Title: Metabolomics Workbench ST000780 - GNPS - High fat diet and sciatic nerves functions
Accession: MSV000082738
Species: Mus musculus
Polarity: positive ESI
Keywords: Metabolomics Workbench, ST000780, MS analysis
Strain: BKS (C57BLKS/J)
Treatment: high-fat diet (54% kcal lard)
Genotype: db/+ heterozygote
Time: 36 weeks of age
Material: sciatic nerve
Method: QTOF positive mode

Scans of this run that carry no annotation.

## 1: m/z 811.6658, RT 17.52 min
# mass	I(rel)
184.073	18
207.996	2
538.488	1
606.557	3
618.004	1
626.517	2
628.538	6
628.590	3
631.618	2
691.650	2
713.628	4
751.456	1
751.490	2
751.532	1
752.527	10
752.587	5
793.666	4
811.662	100

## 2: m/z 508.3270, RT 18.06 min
# mass	I(rel)
89.058	17
89.066	6
116.967	34
133.088	59
177.105	17
195.038	64
309.193	3
367.277	47
371.231	7
388.021	7
457.991	16
496.979	33
508.323	100

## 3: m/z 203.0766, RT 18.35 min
# mass	I(rel)
82.999	100
96.068	5
101.009	94
111.006	11
119.020	6
125.023	4
125.071	11
137.071	4
143.020	43
143.055	64
155.084	8
161.029	7
161.066	13
162.006	7
167.082	17
173.108	5
185.093	11
203.075	10

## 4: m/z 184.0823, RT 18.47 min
# mass	I(rel)
59.061	2
82.999	100
83.059	5
98.978	5
101.009	67
101.950	4
111.003	12
119.017	3
124.025	57
125.109	5
142.037	9
143.020	29
143.055	39
161.071	9
184.083	28

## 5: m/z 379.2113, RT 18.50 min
# mass	I(rel)
98.976	4
149.024	4
154.933	10
172.944	7
196.944	14
198.960	4
214.954	100
216.951	5
232.964	5
256.965	23
257.000	12
257.968	7
258.943	11
258.964	29
275.008	7
280.100	4
298.951	3
319.000	9

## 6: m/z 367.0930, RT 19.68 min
# mass	I(rel)
59.063	76
195.036	5
263.017	9
280.099	11
309.040	100
340.079	11
367.094	81
